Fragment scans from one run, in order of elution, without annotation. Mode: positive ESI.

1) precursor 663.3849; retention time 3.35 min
110.0712   170, 129.1019   330, 175.1190   197, 202.0826   212, 230.0777   999, 332.1418   338,
343.1597   308, 456.2954   316, 622.0310   231, 663.3868   322

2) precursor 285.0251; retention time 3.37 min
92.0498   185, 108.0457   999, 109.0499   57, 110.0721   81, 130.0179   169, 132.0162   78,
156.0129   987, 157.0161   102, 158.0075   55, 251.1554   47

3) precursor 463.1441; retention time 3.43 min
129.0989   219, 136.0724   124, 201.1176   120, 212.0467   140, 214.0269   999, 215.0324   249,
239.0695   219, 244.1598   110, 250.1219   199, 256.0724   228

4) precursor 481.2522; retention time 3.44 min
110.0683   102, 120.0771   165, 129.0992   218, 136.0736   70, 167.0760   64, 171.1447   101,
181.1021   61, 186.1186   86, 414.2612   83, 481.2518   999

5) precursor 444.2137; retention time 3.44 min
110.0684   271, 120.0758   165, 129.0992   586, 136.0723   229, 173.1222   136, 187.1019   165,
191.1043   128, 268.1846   999, 269.1882   143, 444.2098   464

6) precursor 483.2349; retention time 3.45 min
110.0687   117, 120.0777   323, 129.0987   298, 156.0701   93, 186.1190   166, 217.0761   159,
260.1926   120, 283.1695   145, 414.2625   204, 481.2519   999

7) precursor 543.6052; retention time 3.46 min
110.0675   277, 116.0684   226, 129.0983   586, 147.1089   289, 185.0867   266, 213.0822   635,
226.1495   999, 246.1768   247, 284.1166   589, 471.3207   297

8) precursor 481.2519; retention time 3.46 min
110.0697   80, 120.0777   364, 129.0997   245, 136.0732   93, 155.0796   80, 186.1184   168,
217.0756   93, 260.1907   104, 414.2621   115, 481.2517   999

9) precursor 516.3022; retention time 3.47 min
129.0991   171, 173.1231   115, 175.1147   170, 225.1184   143, 253.1581   172, 257.1540   326,
399.2244   156, 417.2363   999, 418.2391   156, 516.3038   955

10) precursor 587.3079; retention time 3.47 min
110.0654   670, 129.0997   842, 136.0720   493, 185.1583   931, 201.1183   755, 215.1330   558,
217.0767   999, 244.1607   630, 245.0689   432, 306.9945   489

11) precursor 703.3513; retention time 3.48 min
159.0728   461, 186.0836   509, 187.0672   988, 216.0934   999, 287.1296   629, 300.1485   761,
303.1598   349, 383.1862   404, 401.1948   693, 586.2700   719

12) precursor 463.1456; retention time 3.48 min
129.1003   90, 136.0717   60, 187.1037   71, 201.1198   77, 214.0279   999, 215.0326   120,
239.0708   62, 244.1602   104, 256.0746   194, 463.1423   84

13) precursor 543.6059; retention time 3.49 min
127.0470   265, 129.0997   433, 185.0884   199, 201.1186   399, 213.0826   765, 226.1504   999,
246.1763   202, 284.1183   700, 286.1333   210, 471.3228   280

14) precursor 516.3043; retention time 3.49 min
175.1150   191, 225.1202   149, 253.1598   214, 257.1565   227, 271.1700   97, 274.1831   108,
399.2285   129, 417.2379   949, 418.2387   198, 516.3047   999

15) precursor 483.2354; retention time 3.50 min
120.0779   212, 127.0843   62, 129.0991   225, 136.0713   83, 186.1209   109, 217.0754   107,
260.1897   81, 283.1705   99, 414.2625   105, 481.2534   999

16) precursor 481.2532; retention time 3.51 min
102.0526   69, 110.0687   101, 120.0778   259, 129.0989   182, 173.1253   64, 186.1201   132,
217.0771   98, 260.1925   65, 414.2624   70, 481.2533   999

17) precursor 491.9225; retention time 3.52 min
102.0530   190, 129.0984   597, 147.1091   328, 186.1184   247, 226.1499   196, 244.1606   745,
317.0628   999, 318.0656   202, 319.0594   195, 414.2248   280

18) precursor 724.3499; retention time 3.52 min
120.0782   273, 129.0986   999, 185.0900   271, 186.1193   169, 213.0789   214, 244.0918   188,
260.1902   224, 283.1693   370, 414.2618   184, 724.3484   583

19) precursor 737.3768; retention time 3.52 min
129.0988   967, 147.1100   271, 183.1454   286, 244.1604   999, 301.1427   447, 396.2188   339,
414.2275   398, 415.2326   400, 513.2946   382, 737.3748   263

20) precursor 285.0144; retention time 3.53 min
92.0471   142, 108.0417   999, 109.0448   91, 130.0135   108, 132.0090   49, 156.0077   791,
157.0100   45, 158.0046   33

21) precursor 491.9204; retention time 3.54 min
129.0984   764, 147.1082   527, 186.1184   285, 187.1012   314, 203.0597   262, 244.1591   999,
272.0802   279, 283.1348   427, 290.0903   357, 317.0610   553

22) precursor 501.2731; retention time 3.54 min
110.0682   233, 118.0832   226, 129.0983   999, 183.1438   201, 189.1169   193, 242.1067   230,
258.1024   245, 286.1357   198, 414.2228   217, 485.2614   424

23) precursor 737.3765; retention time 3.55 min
129.0982   999, 186.1179   341, 217.0734   212, 231.0920   219, 244.1582   603, 283.1356   334,
396.2190   251, 414.2235   290, 415.2264   221, 737.3756   248

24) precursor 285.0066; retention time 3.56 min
92.0441   172, 93.0475   22, 108.0386   999, 109.0410   55, 130.0094   139, 132.0063   46,
156.0028   764, 157.0056   70, 157.9995   26

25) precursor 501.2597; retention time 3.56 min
129.0952   999, 136.0687   182, 171.0682   154, 183.1404   156, 219.0690   144, 240.1194   188,
244.1168   147, 245.0620   140, 258.0944   262, 485.2475   191

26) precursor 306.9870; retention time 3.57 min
110.0653   783, 120.0735   774, 123.0565   194, 129.0938   608, 156.0671   999, 157.0674   433,
199.0932   211, 201.1085   244, 268.1366   215, 274.1011   208

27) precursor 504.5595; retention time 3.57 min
120.0740   183, 129.0945   999, 130.0821   140, 136.0677   360, 147.1039   132, 171.0660   130,
199.0594   130, 219.0690   162, 226.1071   147, 245.0622   178

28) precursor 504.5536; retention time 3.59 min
102.0471   179, 129.0932   999, 130.0961   127, 171.0619   145, 187.0963   160, 197.1127   135,
201.1098   250, 219.0642   167, 244.1145   150, 467.1547   127

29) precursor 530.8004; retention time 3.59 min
110.0626   763, 129.0928   774, 155.0711   385, 173.1151   466, 187.1313   712, 195.0980   352,
199.1670   999, 215.1248   363, 254.1451   352, 514.2617   347

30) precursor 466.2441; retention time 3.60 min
110.0625   507, 120.0723   511, 129.0931   999, 136.0667   350, 155.0685   284, 173.1184   387,
201.1082   802, 213.0751   384, 226.1401   434, 229.1018   291

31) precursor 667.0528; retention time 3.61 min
129.0937   956, 143.1084   404, 187.0584   342, 189.0746   269, 217.0665   334, 227.0518   999,
245.0600   365, 258.0925   265, 316.0934   630, 387.1257   285

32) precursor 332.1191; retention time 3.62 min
203.0481   292, 204.0558   234, 205.0635   166, 231.0404   487, 231.0769   262, 245.0927   999,
246.0949   183, 288.1322   579, 314.1098   760, 332.1188   579

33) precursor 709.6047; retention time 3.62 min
102.0478   124, 106.0421   124, 129.0937   999, 183.1365   115, 213.0726   222, 217.0676   139,
226.1042   286, 240.1181   170, 244.1131   177, 313.1669   109

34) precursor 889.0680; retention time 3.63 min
129.0922   221, 226.1040   111, 227.0514   390, 245.0609   373, 247.1104   104, 288.0979   350,
316.0946   999, 317.0956   118, 387.1255   841, 388.1309   232

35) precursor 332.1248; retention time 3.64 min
203.0514   273, 204.0589   347, 205.0660   283, 231.0450   480, 231.0807   268, 245.0964   999,
246.0990   210, 288.1364   861, 314.1146   614, 332.1243   443

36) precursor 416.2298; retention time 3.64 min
116.0654   684, 129.0952   318, 143.0742   379, 161.0834   730, 171.0670   543, 175.1101   999,
199.1693   414, 215.1278   816, 271.1622   518, 401.2677   527

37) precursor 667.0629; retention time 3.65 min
129.0957   999, 143.1085   368, 187.0627   352, 227.0548   505, 245.0649   339, 286.0891   232,
288.1013   230, 316.0980   429, 387.1340   257, 621.9993   623

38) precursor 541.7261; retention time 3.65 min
110.0654   142, 181.0994   164, 192.0670   331, 203.1275   149, 209.0926   999, 210.0956   164,
212.0918   391, 238.1057   196, 308.1567   238, 538.1995   512

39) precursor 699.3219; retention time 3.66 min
129.0957   818, 155.0743   457, 199.0613   252, 201.1124   307, 217.0704   335, 227.0555   314,
258.0975   298, 316.1005   357, 409.2008   269, 697.2646   999

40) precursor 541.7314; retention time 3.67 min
110.0670   199, 166.0547   171, 181.1015   216, 192.0699   177, 209.0947   999, 212.0944   330,
238.1099   218, 308.1589   233, 423.1813   180, 538.2047   459

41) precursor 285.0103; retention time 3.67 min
108.0399   999, 109.0428   159, 130.0114   175, 156.0053   845, 180.0741   145, 198.0291   422,
199.0379   363, 212.0454   191, 213.0525   165, 216.0392   195

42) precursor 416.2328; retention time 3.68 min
110.0653   373, 116.0668   999, 120.0764   800, 171.0704   565, 175.1130   668, 199.1740   478,
215.1308   780, 234.1139   889, 243.1228   663, 288.1934   526

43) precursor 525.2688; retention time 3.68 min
110.0670   200, 120.0763   138, 129.0973   267, 136.0702   203, 147.0700   99, 159.0732   92,
183.1436   100, 203.0941   97, 263.0244   110, 525.2693   999

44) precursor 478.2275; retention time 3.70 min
102.0519   228, 110.0683   264, 120.0772   397, 129.0988   999, 136.0723   229, 201.0817   220,
201.1196   197, 213.0828   447, 215.1320   216, 244.1266   190

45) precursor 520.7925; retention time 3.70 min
127.0833   999, 129.0998   269, 155.0781   786, 169.1289   513, 197.1241   265, 217.0785   333,
248.1564   317, 284.1539   330, 330.1586   348, 413.1942   515

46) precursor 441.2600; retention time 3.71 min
110.0693   999, 120.0786   430, 129.0979   638, 136.0729   568, 195.0839   282, 201.1188   220,
209.0967   374, 215.1349   232, 228.1261   234, 237.1202   228

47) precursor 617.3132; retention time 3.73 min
129.1014   195, 143.0806   225, 203.0640   177, 203.1378   170, 231.0588   650, 316.1479   278,
344.1439   999, 345.1450   251, 373.1305   161, 415.1800   406

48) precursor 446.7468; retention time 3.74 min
110.0698   695, 120.0795   427, 129.0653   353, 129.1013   999, 130.0847   324, 136.0750   612,
175.1228   242, 201.1220   413, 215.1378   251, 242.1587   321

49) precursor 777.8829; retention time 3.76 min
143.1160   616, 189.0854   381, 215.0996   488, 227.0652   999, 244.0901   401, 245.0733   502,
258.1046   376, 288.1161   614, 298.1006   388, 316.1132   969

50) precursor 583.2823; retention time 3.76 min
129.1013   752, 183.1091   999, 186.1226   562, 187.1058   659, 201.1224   627, 211.0780   442,
212.1017   456, 217.0781   405, 229.1192   414, 245.0724   437

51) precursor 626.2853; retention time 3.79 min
120.0792   100, 129.1006   272, 215.1364   92, 247.0740   305, 346.1392   180, 541.0060   141,
559.0205   118, 622.0277   123, 623.0302   999, 624.0333   429

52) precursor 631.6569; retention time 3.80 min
110.0713   248, 120.0794   262, 129.1012   381, 147.1107   253, 157.1322   999, 158.1346   241,
183.1479   258, 185.1272   727, 201.1216   368, 213.0851   384

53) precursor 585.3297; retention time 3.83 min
129.1014   516, 169.0960   281, 185.0540   245, 202.0812   245, 213.0495   157, 230.0756   999,
230.1483   452, 298.1375   165, 300.1901   400, 343.1586   144

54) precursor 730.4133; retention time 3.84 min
129.1008   293, 169.0967   206, 181.0952   157, 183.1485   268, 211.1427   267, 241.0793   275,
282.1791   263, 342.1272   999, 360.1367   236, 413.1642   419

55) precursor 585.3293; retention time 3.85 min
129.1012   472, 169.0966   237, 185.0542   305, 202.0802   148, 212.1367   134, 213.0501   120,
230.0761   999, 230.1487   402, 298.1381   145, 300.1888   308

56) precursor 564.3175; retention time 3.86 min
122.0269   573, 127.0840   386, 129.1004   999, 173.0901   370, 187.1076   439, 217.0813   432,
248.1602   494, 263.0014   422, 413.1999   500, 492.2907   742

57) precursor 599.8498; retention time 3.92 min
120.0808   999, 129.0997   895, 155.0803   503, 171.1101   569, 175.1190   500, 185.0905   633,
187.1046   728, 201.1208   607, 441.7667   565, 599.8563   596

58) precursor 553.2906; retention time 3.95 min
120.0792   413, 129.1010   999, 177.1007   405, 187.1066   342, 201.1240   260, 215.1005   372,
218.1471   435, 226.1540   721, 315.2008   740, 329.1457   299

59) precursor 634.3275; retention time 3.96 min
110.0696   412, 129.1013   999, 187.1063   462, 199.0693   762, 199.1073   530, 201.1232   537,
226.1523   535, 227.1007   617, 315.2013   435, 395.1541   419

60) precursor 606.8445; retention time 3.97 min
127.0863   432, 129.1018   999, 155.0800   838, 187.1071   588, 195.1102   399, 215.1002   538,
217.0815   522, 226.1514   499, 227.1059   397, 312.1537   497

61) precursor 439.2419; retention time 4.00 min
120.0801   999, 129.1018   360, 157.0948   193, 173.1273   247, 185.0535   476, 203.0667   240,
231.0602   193, 254.1597   226, 255.1434   318, 272.1711   222

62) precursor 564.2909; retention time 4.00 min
110.0691   368, 120.0787   362, 129.1005   999, 136.0744   578, 165.0548   368, 171.0745   417,
201.1242   519, 217.0784   358, 225.1195   719, 243.1341   345

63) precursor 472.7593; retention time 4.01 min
143.1141   260, 169.1288   601, 175.1141   436, 197.1235   407, 215.1075   239, 231.1068   302,
232.1337   258, 242.1434   369, 411.2258   232, 428.2517   999

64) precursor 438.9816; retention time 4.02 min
110.0691   433, 120.0776   999, 129.0975   446, 143.0781   362, 157.0942   537, 173.1234   364,
185.0492   615, 185.0880   550, 201.1198   453, 255.1390   436

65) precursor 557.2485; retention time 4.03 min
127.0824   606, 129.0989   999, 136.0716   986, 155.0770   455, 187.1026   457, 201.1180   496,
218.1431   398, 226.1500   496, 315.1944   605, 329.1373   475

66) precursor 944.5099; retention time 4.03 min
86.0066   109, 136.0737   163, 257.8992   114, 686.3397   122, 753.3292   127, 774.3716   115,
798.3640   118, 936.7402   114, 941.4003   119, 944.5101   999

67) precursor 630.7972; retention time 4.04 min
110.0667   367, 120.0739   358, 129.0958   647, 159.0839   753, 185.0836   366, 188.0618   999,
199.1713   959, 213.0777   370, 227.1638   430, 315.1306   336

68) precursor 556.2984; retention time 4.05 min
120.0754   264, 127.0806   642, 129.0960   999, 136.0695   300, 155.0738   697, 201.1146   294,
217.0712   268, 315.1881   398, 413.1847   320, 526.2683   261

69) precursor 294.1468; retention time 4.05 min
167.0637   47, 169.0806   72, 170.0880   999, 171.0916   149, 182.0877   99, 184.1031   763,
185.1058   100, 212.0976   160, 213.0996   46, 294.1469   244

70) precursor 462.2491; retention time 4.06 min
110.0650   342, 120.0758   574, 129.0961   999, 173.1198   326, 187.0989   454, 187.1369   338,
199.0958   352, 201.1133   525, 226.1446   407, 242.1373   303

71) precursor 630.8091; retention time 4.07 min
110.0686   630, 120.0765   492, 129.0979   640, 159.0864   798, 185.0875   486, 188.0653   845,
199.1744   999, 213.0822   317, 284.1168   424, 493.7086   339

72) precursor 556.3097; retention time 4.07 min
120.0774   530, 127.0838   945, 129.0991   991, 136.0708   448, 155.0775   999, 169.1294   644,
197.1240   410, 201.1176   432, 230.1447   478, 413.1926   480

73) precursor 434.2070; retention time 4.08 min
110.0678   924, 111.0724   195, 120.0766   844, 129.0985   291, 130.0831   235, 136.0721   999,
166.0565   214, 201.1158   214, 235.1076   259, 257.1325   223

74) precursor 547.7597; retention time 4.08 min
129.0988   688, 136.0718   458, 146.1130   325, 173.0515   473, 186.1191   565, 187.1028   384,
201.1175   413, 209.0988   999, 235.1381   344, 288.0761   663

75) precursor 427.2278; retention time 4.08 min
110.0693   631, 120.0777   727, 129.0982   999, 156.0723   365, 169.0928   429, 187.1047   554,
201.1169   496, 213.0829   392, 226.1471   376, 407.2004   714

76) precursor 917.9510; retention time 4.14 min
110.0706   219, 120.0800   258, 166.0582   314, 235.1181   339, 237.1217   713, 265.1177   838,
562.3199   154, 711.8598   659, 712.3582   443, 917.9507   999

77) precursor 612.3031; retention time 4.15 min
110.0705   331, 120.0795   190, 136.0748   249, 166.0597   149, 192.1019   113, 207.1219   109,
235.1170   320, 237.1220   999, 238.1249   127, 265.1168   282

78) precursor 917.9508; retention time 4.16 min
120.0816   402, 166.0601   325, 235.1188   668, 237.1252   584, 246.1825   366, 265.1168   822,
711.8619   999, 712.3572   603, 712.8750   453, 917.9594   549

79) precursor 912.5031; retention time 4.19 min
155.0818   320, 252.1339   515, 294.1800   358, 323.2040   303, 351.2029   390, 680.3592   658,
681.3641   323, 793.4409   369, 794.4478   330, 912.5002   999

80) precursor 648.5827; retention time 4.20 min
110.0704   509, 120.0791   238, 129.1010   381, 157.1323   999, 159.0898   361, 185.1271   882,
188.0690   488, 213.0856   270, 284.1224   341, 493.7170   285

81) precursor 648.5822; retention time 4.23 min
110.0709   336, 129.1012   286, 157.1325   999, 159.0901   317, 185.0904   228, 185.1276   501,
188.0699   298, 201.1227   257, 213.0863   418, 567.2477   253

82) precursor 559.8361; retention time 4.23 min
129.1010   373, 183.1126   338, 183.1477   638, 200.1377   999, 211.1422   289, 212.0991   271,
283.1787   258, 311.1686   505, 325.1852   285, 341.2042   450

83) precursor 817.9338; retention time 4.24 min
110.0695   440, 129.1005   537, 173.0903   457, 183.1505   382, 332.1404   512, 342.1275   999,
413.1661   683, 444.2425   379, 462.2619   371, 612.3370   373

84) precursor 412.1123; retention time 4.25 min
110.0740   77, 129.1068   52, 231.0655   138, 294.1364   44, 302.0775   40, 314.1416   999,
315.1447   185, 332.1527   979, 333.1556   175, 334.1577   33

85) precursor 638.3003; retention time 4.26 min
129.1055   999, 173.1331   614, 185.0637   677, 185.1348   931, 185.1697   603, 201.1307   722,
213.0942   679, 231.0695   836, 256.1747   698, 316.1616   646

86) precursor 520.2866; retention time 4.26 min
110.0742   922, 120.0836   908, 129.1079   999, 143.1215   438, 155.0874   314, 157.0665   377,
175.0771   359, 183.1536   325, 201.1303   383, 223.1644   336

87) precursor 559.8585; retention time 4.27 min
120.0845   336, 129.1065   737, 136.0791   372, 155.0856   322, 183.1186   647, 183.1546   795,
200.1467   999, 211.1509   329, 311.1797   591, 325.1978   399

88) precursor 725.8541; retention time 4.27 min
120.0850   581, 129.1065   785, 133.0651   731, 141.1061   480, 159.0955   811, 173.0621   834,
213.0963   460, 226.1596   559, 261.1299   999, 332.1502   591

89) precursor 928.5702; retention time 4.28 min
169.1539   98, 240.1648   140, 245.1432   171, 332.1788   335, 412.1461   184, 707.9261   374,
708.4321   259, 708.9335   262, 784.5150   115, 928.5726   999

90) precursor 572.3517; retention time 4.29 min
110.0840   534, 129.1171   471, 141.1193   197, 159.0965   214, 187.1291   264, 201.1467   999,
213.1119   327, 215.1279   210, 226.1825   212, 244.1952   324

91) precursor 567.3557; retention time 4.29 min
120.0940   485, 129.1172   340, 136.0917   999, 141.1175   575, 143.1337   230, 159.1075   186,
183.1692   255, 201.1470   191, 212.1262   213, 213.1145   221

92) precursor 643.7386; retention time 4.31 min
102.0676   411, 114.0695   183, 129.1179   648, 219.1077   192, 227.0942   254, 230.1772   175,
245.1069   290, 263.1717   999, 264.1762   164, 358.1664   212

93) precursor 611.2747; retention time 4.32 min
129.0701   34, 153.0367   189, 177.0767   99, 179.0562   40, 195.0531   75, 219.0556   29,
263.0877   62, 281.1005   28, 303.1244   999, 304.1280   197

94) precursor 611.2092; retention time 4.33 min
153.0204   155, 154.0237   24, 177.0580   102, 179.0370   38, 187.1109   41, 195.0323   79,
263.0598   62, 281.0696   27, 303.0919   999, 304.0943   165

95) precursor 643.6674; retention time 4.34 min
102.0565   346, 120.0831   343, 129.1037   890, 159.0942   269, 199.1078   462, 201.1276   369,
245.0797   316, 263.1433   999, 332.1466   299, 358.1265   335

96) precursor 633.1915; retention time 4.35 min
104.0526   140, 120.0835   256, 129.1047   356, 136.0771   231, 155.0836   144, 159.0947   177,
201.1260   380, 213.0892   129, 331.1061   182, 633.1903   999

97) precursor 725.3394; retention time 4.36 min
120.0730   384, 126.0468   504, 175.1085   626, 183.1391   533, 200.1257   999, 211.1325   570,
228.1205   439, 325.1654   570, 332.1210   343, 579.2582   440

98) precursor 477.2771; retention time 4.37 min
116.0621   346, 120.0730   325, 129.0939   663, 136.0664   455, 147.1029   334, 155.0721   475,
199.1686   999, 227.1569   413, 256.1125   524, 284.1080   620

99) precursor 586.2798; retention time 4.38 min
120.0711   424, 129.0948   715, 155.0728   319, 155.1060   386, 169.0879   352, 187.0964   999,
200.1283   600, 213.0742   399, 215.0862   362, 243.1154   366

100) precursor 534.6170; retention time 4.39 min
120.0756   421, 129.0977   999, 173.1223   253, 200.1316   182, 201.1158   288, 226.1476   192,
227.0937   412, 228.1238   205, 275.1609   184, 374.1574   215

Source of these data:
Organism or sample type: Homo sapiens
Acquired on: maXis
This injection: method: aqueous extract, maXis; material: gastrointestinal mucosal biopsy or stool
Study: Human dataset
Tags: Human, Gastrointestinal tract
